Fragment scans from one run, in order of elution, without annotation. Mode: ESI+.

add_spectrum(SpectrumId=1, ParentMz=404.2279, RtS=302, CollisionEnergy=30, data=[(88.1122, 100), (102.3863, 34), (122.6667, 34), (156.2591, 32), (253.9771, 36)])

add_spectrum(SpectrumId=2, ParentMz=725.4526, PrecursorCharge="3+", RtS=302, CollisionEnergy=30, data=[(184.0734, 41), (202.1077, 21), (216.1230, 52), (240.3883, 12), (284.1850, 20), (284.6820, 19), (285.1840, 23), (298.2025, 17), (326.2296, 11), (485.2889, 15), (499.2975, 13), (515.3414, 14), (555.3516, 12), (557.8037, 10), (587.0455, 18), (587.3847, 19), (653.7394, 15), (654.0825, 36), (725.4515, 100), (938.5898, 19), (982.5912, 12), (1275.2799, 12)])

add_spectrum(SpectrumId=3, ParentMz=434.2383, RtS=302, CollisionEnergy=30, data=[(59.0605, 46), (88.1120, 100), (99.0442, 58), (101.0594, 46), (115.8928, 46), (201.0220, 41), (297.1898, 44)])

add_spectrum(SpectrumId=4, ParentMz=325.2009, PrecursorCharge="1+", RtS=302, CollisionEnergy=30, data=[(58.1266, 94), (121.1013, 78), (123.0805, 100)])

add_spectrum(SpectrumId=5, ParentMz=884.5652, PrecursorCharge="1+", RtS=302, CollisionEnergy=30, data=[(104.1072, 2), (125.0001, 3), (146.9820, 4), (184.0731, 100), (185.0769, 3), (208.8821, 1), (655.4363, 6), (683.4564, 2), (701.4768, 7), (779.4205, 3), (838.5050, 2), (884.5653, 3)])

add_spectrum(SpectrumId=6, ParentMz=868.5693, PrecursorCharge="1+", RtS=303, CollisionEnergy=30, data=[(104.1068, 2), (146.9820, 2), (184.0732, 100), (185.0760, 3), (202.1078, 1), (216.1231, 4), (245.1360, 2), (618.3724, 2), (660.5200, 1), (685.4813, 8), (868.5579, 6)])

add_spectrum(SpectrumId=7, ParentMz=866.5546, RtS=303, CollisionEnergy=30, data=[(124.9998, 2), (184.0732, 100), (185.0776, 6), (186.0777, 2), (604.4517, 2), (683.4670, 20), (807.4598, 5), (866.5492, 4)])

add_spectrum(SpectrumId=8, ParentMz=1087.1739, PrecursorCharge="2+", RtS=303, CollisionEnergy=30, data=[(166.1584, 24), (175.8360, 14), (186.3074, 13), (200.1926, 15), (202.1068, 16), (216.1228, 62), (260.1492, 24), (285.1803, 29), (298.2028, 35), (485.2851, 22), (499.2966, 18), (696.9284, 14), (981.1146, 22), (1087.1877, 100), (1088.6835, 16), (1593.0211, 21)])

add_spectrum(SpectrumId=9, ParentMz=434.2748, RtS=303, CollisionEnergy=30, data=[(51.4942, 54), (80.5238, 71), (88.1117, 100), (127.4123, 73), (149.0230, 90), (220.4878, 50)])

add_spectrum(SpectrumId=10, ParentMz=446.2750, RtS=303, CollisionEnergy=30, data=[(88.1121, 100), (102.1273, 36), (113.0598, 37), (263.1318, 38)])

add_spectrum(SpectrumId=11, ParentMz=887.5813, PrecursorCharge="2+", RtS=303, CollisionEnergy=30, data=[(166.1597, 4), (184.0733, 100), (184.1709, 4), (185.0768, 7), (202.1066, 4), (216.1220, 5), (234.7238, 3), (249.3526, 3), (306.9459, 4), (887.5772, 10)])

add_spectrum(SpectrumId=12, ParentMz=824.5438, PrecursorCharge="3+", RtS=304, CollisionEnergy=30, data=[(184.0732, 100), (184.1700, 2), (185.0763, 2), (202.1070, 2), (285.1816, 1), (476.3157, 1), (778.5022, 2), (790.5400, 3), (806.5487, 2), (824.5391, 9), (1143.7286, 2), (1152.7408, 1)])

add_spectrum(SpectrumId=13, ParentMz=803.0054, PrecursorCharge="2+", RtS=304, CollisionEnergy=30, data=[(166.1595, 2), (184.0733, 100), (185.0771, 10), (186.0786, 3), (202.1084, 2), (209.1308, 1), (216.1222, 2), (258.1690, 1), (285.1820, 2), (298.5323, 1), (357.0253, 1), (412.7688, 1), (413.2639, 9), (489.5919, 1), (619.4335, 6), (620.4431, 2), (674.9373, 1), (695.9405, 1), (743.4297, 2), (744.4163, 2), (803.0088, 3), (1147.6572, 1)])

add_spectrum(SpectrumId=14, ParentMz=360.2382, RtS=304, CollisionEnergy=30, data=[(88.1124, 100), (97.0646, 42), (155.9237, 39), (360.2345, 82)])

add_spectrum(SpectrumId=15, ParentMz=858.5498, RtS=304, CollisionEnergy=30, data=[(125.0001, 2), (146.9824, 1), (184.0733, 100), (185.0768, 3), (642.3835, 1), (673.3665, 1), (675.4639, 4)])

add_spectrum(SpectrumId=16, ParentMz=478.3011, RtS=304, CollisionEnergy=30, data=[(86.3792, 3), (88.1118, 100), (132.5462, 3), (234.5736, 3), (236.4751, 4), (250.9205, 5)])

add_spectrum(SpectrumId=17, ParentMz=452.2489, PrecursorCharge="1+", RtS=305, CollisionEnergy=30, data=[(55.9302, 80), (88.1126, 100), (111.0796, 89), (194.8128, 89), (299.8423, 77)])

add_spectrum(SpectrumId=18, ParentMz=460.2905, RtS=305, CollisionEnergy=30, data=[(59.9043, 39), (88.1120, 100), (119.0852, 74), (359.3183, 56)])

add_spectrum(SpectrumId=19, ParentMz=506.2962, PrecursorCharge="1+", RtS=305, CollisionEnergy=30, data=[(73.9408, 42), (79.9975, 39), (88.1119, 100), (112.8574, 47), (145.8248, 44), (176.9539, 45)])

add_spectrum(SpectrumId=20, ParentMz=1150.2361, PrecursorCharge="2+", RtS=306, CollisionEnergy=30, data=[(166.1590, 12), (202.1072, 16), (216.1231, 27), (284.1872, 7), (285.1816, 10), (298.2011, 8), (367.2568, 5), (385.2697, 10), (467.3460, 6), (485.2866, 6), (499.3029, 10), (568.3608, 6), (760.0015, 5), (816.5136, 5), (857.5507, 4), (901.0873, 5), (958.6047, 4), (1043.1766, 6), (1150.2395, 100), (1718.0900, 4), (1833.1375, 5), (2002.2750, 5)])

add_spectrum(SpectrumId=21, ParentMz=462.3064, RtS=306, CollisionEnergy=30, data=[(52.9620, 37), (53.7303, 44), (72.8431, 43), (74.4198, 41), (86.5014, 47), (88.1119, 100), (253.6377, 51), (402.3336, 58)])

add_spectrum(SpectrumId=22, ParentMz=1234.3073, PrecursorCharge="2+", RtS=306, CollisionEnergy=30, data=[(184.1687, 51), (202.1086, 29), (285.1812, 24), (302.1979, 13), (385.2722, 28), (467.3494, 12), (485.2837, 12), (659.4423, 11), (750.5163, 12), (901.5898, 13), (942.6324, 22), (1084.2211, 17), (1084.7188, 22), (1151.7305, 11), (1234.3225, 13), (1235.8171, 100), (1236.3181, 14), (1435.9259, 10), (1719.0852, 15), (2002.2800, 18), (2285.4646, 18), (2286.4741, 16)])

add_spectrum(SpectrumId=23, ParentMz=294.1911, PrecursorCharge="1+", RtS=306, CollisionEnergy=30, data=[(54.6443, 100), (68.3061, 75), (73.7354, 74), (77.2562, 86), (185.7473, 68), (222.1387, 89)])

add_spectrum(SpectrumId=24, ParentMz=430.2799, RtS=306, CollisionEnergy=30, data=[(71.0393, 33), (88.1120, 100), (197.8118, 38), (393.6519, 38)])

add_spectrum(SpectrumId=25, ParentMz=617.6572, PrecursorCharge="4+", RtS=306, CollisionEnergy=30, data=[(184.0734, 31), (184.1698, 18), (202.1077, 44), (285.1844, 24), (334.7283, 60), (335.2293, 33), (375.7696, 33), (476.3166, 36), (476.8212, 17), (485.2861, 27), (506.6697, 45), (567.3628, 24), (585.3771, 26), (601.0643, 18), (617.6530, 100), (717.9637, 24), (762.1548, 24), (762.4822, 26), (762.8309, 18), (860.0543, 23), (868.5564, 20), (1712.2301, 16)])

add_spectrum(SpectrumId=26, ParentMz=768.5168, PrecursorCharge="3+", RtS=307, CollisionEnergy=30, data=[(184.0732, 100), (185.0770, 4), (202.1080, 3), (216.1237, 7), (268.8040, 2), (285.1784, 2), (554.5078, 2), (627.4698, 3), (768.5062, 19), (788.6414, 3), (2249.0237, 2)])

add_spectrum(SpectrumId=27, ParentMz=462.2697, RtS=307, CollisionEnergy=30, data=[(54.6913, 55), (88.1117, 100), (94.8358, 57), (99.0437, 60), (355.5229, 61), (414.3669, 52)])

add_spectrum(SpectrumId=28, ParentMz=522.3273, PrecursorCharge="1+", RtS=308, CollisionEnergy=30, data=[(59.0604, 78), (88.1116, 100), (89.9171, 68), (115.0752, 89), (125.9807, 63), (184.0763, 71), (272.9049, 77), (350.0273, 76)])

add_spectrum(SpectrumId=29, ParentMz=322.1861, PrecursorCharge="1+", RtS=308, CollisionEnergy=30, data=[(54.2850, 89), (70.5726, 100)])

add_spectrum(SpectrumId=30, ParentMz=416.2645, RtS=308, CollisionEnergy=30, data=[(59.0605, 38), (88.1120, 100), (93.9640, 36), (102.1272, 49)])

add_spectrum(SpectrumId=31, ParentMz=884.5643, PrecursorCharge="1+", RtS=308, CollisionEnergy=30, data=[(104.1067, 2), (124.9998, 2), (184.0732, 100), (185.0769, 2), (281.8138, 1), (701.4843, 2)])

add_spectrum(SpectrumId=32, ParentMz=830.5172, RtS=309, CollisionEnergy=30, data=[(102.0909, 1), (104.1066, 2), (144.1021, 1), (146.9818, 1), (184.0732, 100), (185.0770, 2), (291.1134, 1), (446.0309, 1), (639.3027, 2), (647.4646, 11), (694.9457, 1), (771.4558, 3)])

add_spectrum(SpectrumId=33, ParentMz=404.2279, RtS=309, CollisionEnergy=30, data=[(66.2506, 37), (77.8136, 33), (88.1121, 100), (103.1246, 30), (105.5411, 33), (166.3118, 32), (230.6125, 32)])

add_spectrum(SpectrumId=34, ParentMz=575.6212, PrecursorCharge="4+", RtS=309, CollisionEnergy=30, data=[(202.1078, 44), (216.1233, 35), (258.4236, 14), (279.6219, 14), (284.1859, 18), (285.1868, 15), (334.7268, 39), (391.7422, 27), (392.2485, 17), (412.6104, 23), (485.2849, 34), (522.0941, 22), (567.3690, 15), (575.6205, 100), (585.3779, 18), (706.1115, 20), (717.9647, 14), (718.4566, 18), (768.4738, 18), (924.0479, 18), (1272.5902, 15), (1903.0812, 14)])

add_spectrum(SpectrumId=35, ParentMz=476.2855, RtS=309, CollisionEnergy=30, data=[(59.0603, 100), (88.1121, 96), (133.8398, 45), (149.1575, 52), (218.1720, 46), (259.2101, 58), (345.2027, 46), (411.3517, 58), (465.7123, 52)])

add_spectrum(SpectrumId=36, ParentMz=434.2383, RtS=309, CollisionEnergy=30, data=[(59.0603, 67), (88.1119, 100), (97.0639, 49), (99.0441, 59), (101.0593, 60), (149.0230, 83), (241.7651, 53)])

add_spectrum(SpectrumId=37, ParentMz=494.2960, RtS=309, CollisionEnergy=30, data=[(59.0603, 100), (80.9648, 59), (102.0917, 91), (123.1164, 69), (202.1066, 85)])

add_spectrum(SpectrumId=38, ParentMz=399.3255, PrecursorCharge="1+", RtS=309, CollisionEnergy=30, data=[(59.0606, 71), (88.1121, 96), (109.1008, 100), (123.0813, 91)])

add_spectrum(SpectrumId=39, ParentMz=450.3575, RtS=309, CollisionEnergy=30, data=[(59.0603, 75), (60.0807, 100), (88.1120, 57), (211.8044, 30), (242.1353, 38)])

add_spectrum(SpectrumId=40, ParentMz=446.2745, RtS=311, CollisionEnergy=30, data=[(59.9382, 25), (88.1120, 100), (102.1277, 57), (176.0865, 30), (309.7423, 31), (342.9911, 26)])

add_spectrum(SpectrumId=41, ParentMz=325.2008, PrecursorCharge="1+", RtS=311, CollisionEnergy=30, data=[(78.0649, 56), (79.9281, 53), (123.0801, 100), (255.2227, 67), (258.2019, 58)])

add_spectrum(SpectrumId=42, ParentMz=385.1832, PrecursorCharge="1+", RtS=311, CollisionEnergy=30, data=[(51.0128, 72), (59.0602, 74), (88.1113, 72), (97.0652, 100), (109.0647, 87), (117.9262, 70), (152.8963, 78), (183.0874, 64), (266.1455, 61), (333.2226, 65), (381.4547, 66)])

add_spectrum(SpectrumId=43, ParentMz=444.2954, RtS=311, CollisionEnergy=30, data=[(59.0602, 100), (63.6996, 75), (99.3164, 69), (114.2140, 68), (120.3312, 64), (125.0202, 76)])

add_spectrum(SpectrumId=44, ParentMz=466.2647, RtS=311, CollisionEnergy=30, data=[(79.8815, 100), (88.1119, 87), (97.0647, 92), (99.0441, 97)])

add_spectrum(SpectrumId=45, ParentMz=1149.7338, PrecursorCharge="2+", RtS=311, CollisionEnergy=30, data=[(166.1587, 20), (184.1695, 12), (202.1073, 22), (216.1227, 50), (284.1856, 10), (285.1810, 15), (298.2016, 12), (367.2610, 9), (385.2714, 15), (467.3544, 8), (485.2853, 9), (499.2991, 15), (568.3601, 7), (581.3776, 7), (668.4477, 7), (901.0894, 7), (901.5851, 7), (942.6197, 7), (1149.7369, 100), (1719.0764, 7), (1833.1322, 7), (2002.2512, 7)])

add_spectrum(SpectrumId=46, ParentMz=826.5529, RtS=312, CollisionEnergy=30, data=[(125.0002, 3), (184.0732, 100), (185.0768, 11), (186.0778, 3)])

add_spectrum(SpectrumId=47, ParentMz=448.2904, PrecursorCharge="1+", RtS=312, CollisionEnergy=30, data=[(51.8621, 23), (57.5340, 26), (70.6739, 24), (71.1569, 19), (84.5595, 24), (88.1119, 100), (98.2348, 23), (213.5202, 26), (286.3862, 25), (373.5717, 29), (394.0326, 23)])

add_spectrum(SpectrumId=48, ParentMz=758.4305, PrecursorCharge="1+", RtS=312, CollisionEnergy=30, data=[(86.0961, 2), (104.1069, 2), (119.0854, 3), (127.1656, 1), (184.0731, 100), (185.0769, 2), (331.1926, 2), (617.4885, 5)])

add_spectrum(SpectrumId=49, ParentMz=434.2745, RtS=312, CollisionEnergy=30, data=[(88.1122, 100), (97.0650, 86), (229.9042, 59), (286.2912, 70)])

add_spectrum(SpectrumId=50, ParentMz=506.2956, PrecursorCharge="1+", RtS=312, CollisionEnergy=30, data=[(88.1120, 100), (404.8217, 28)])

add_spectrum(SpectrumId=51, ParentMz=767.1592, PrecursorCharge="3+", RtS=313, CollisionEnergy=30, data=[(166.1588, 9), (184.0733, 19), (202.1071, 22), (216.1228, 37), (284.1852, 11), (285.1821, 12), (298.2005, 7), (325.7227, 7), (375.7679, 7), (476.3159, 10), (485.2857, 11), (533.3320, 11), (617.9059, 7), (628.4142, 7), (695.7889, 10), (696.1202, 9), (767.1592, 100), (982.5858, 7), (1001.1321, 7), (1001.6384, 9), (1058.1547, 7), (1059.1440, 7)])

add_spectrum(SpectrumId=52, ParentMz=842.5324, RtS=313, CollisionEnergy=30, data=[(125.0000, 2), (184.0732, 100), (185.0766, 3), (659.4656, 9), (783.4571, 2), (842.5356, 2)])

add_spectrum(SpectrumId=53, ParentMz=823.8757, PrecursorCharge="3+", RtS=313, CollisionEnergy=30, data=[(184.0732, 100), (184.1693, 9), (185.0771, 4), (202.1075, 7), (285.1812, 5), (385.2730, 4), (476.3173, 7), (476.8204, 4), (485.2843, 4), (517.3567, 5), (617.9057, 6), (618.4052, 4), (723.1428, 5), (723.4779, 3), (790.5311, 4), (823.8737, 38), (868.5469, 5), (1142.7382, 4), (1143.2300, 6), (1143.7246, 4), (1151.7362, 5), (1152.7356, 4)])

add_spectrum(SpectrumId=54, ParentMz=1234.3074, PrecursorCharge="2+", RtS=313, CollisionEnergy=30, data=[(184.1692, 59), (202.1076, 15), (285.1808, 25), (367.2604, 11), (385.2698, 36), (467.3486, 17), (668.4517, 9), (759.9955, 11), (942.6306, 12), (943.1173, 9), (1043.1774, 9), (1043.6938, 11), (1084.2170, 18), (1084.7133, 14), (1235.8138, 100), (1236.3074, 15), (1435.9285, 9), (1719.1139, 13), (2002.2740, 12), (2003.2606, 12), (2285.4631, 16), (2286.4426, 10)])

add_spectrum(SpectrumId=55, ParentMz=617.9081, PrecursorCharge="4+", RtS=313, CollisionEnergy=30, data=[(184.0736, 21), (184.1697, 10), (202.1079, 17), (284.1863, 11), (284.6839, 11), (285.1837, 9), (334.7278, 32), (335.2294, 9), (375.7685, 18), (476.3167, 30), (485.2879, 16), (506.6684, 16), (506.9994, 24), (567.3657, 11), (585.3784, 12), (617.9064, 100), (717.9622, 17), (718.4627, 11), (762.1500, 16), (762.4876, 10), (868.5566, 20), (869.5592, 10)])

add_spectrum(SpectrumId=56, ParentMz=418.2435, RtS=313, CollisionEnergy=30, data=[(59.0603, 87), (88.1121, 100), (97.0647, 65), (192.8978, 42)])

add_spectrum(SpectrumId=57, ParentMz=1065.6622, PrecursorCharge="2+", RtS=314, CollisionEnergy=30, data=[(166.1586, 23), (202.1080, 11), (216.1227, 73), (284.1856, 10), (285.1809, 19), (298.2021, 28), (367.2573, 9), (391.7424, 10), (426.2731, 8), (485.2857, 9), (499.3018, 15), (533.3346, 8), (567.3609, 8), (768.4667, 10), (782.4802, 11), (817.0073, 11), (857.5558, 8), (858.0506, 12), (958.6035, 11), (982.5891, 12), (1065.6599, 100), (1832.1462, 13)])

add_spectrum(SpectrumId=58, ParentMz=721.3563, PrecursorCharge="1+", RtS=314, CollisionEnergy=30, data=[(184.0731, 8), (415.2578, 2), (651.6650, 3), (699.6778, 2), (721.3562, 100)])

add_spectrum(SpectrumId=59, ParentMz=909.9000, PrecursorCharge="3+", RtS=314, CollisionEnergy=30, data=[(202.1081, 24), (216.1236, 33), (217.1281, 11), (232.9344, 7), (284.1864, 21), (285.1835, 11), (298.2020, 10), (380.5363, 9), (709.4700, 8), (771.4889, 10), (838.5366, 10), (909.8944, 100), (1216.2731, 12), (1272.2732, 10)])

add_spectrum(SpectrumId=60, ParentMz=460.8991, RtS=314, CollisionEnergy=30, data=[(59.0603, 78), (80.1052, 29), (88.1124, 45), (89.1131, 32), (99.0447, 38), (102.0912, 36), (102.1272, 38), (119.0849, 37), (119.1091, 31), (123.1166, 99), (143.0943, 47), (202.1079, 100), (373.6669, 30), (425.2980, 32)])

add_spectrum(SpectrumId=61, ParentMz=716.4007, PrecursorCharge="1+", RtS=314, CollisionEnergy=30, data=[(81.0335, 1), (83.0488, 1), (89.0595, 2), (95.0490, 2), (111.0438, 5), (119.0855, 100), (120.0886, 3), (123.1167, 1), (129.0545, 4), (133.0647, 7), (133.0850, 2), (135.0800, 1), (171.0138, 1), (184.0732, 12), (237.0970, 2), (251.1118, 1), (253.1258, 1), (263.1105, 1), (271.1370, 2), (285.1700, 1), (303.1807, 6), (417.2288, 1)])

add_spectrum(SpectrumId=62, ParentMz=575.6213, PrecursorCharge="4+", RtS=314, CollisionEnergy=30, data=[(202.1074, 40), (216.1234, 34), (284.1853, 18), (284.6841, 19), (285.1855, 16), (325.7244, 13), (334.7280, 44), (335.2331, 18), (391.7439, 20), (392.2456, 10), (476.3208, 15), (485.2876, 23), (506.9973, 10), (521.8425, 19), (522.0933, 20), (522.3423, 18), (544.6783, 15), (575.6207, 100), (585.3832, 13), (717.9517, 11), (718.4609, 13), (774.9791, 11)])

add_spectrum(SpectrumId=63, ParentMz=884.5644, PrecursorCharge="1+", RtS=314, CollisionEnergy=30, data=[(125.0002, 2), (184.0732, 100), (701.4759, 1), (766.4958, 1), (884.5692, 3)])

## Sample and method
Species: Caenorhabditis elegans
Acquired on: Thermo Orbitrap ID-X Tribrid
Study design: Lipidomics of C. elegans comparing wild type, osm-8 null mutants and osm-8; ptr-23 double mutants grown under isotonic conditions. The study asks how skin-expressed osm-8 and ptr-23 alter lysosomal lipids such as BMP.
Material: whole worms (day 1 adults)
Medium: NGM plates with OP50, 51 mM NaCl
Time: day 1 adult
Method: positive mode lipidomics, C18
Genotype: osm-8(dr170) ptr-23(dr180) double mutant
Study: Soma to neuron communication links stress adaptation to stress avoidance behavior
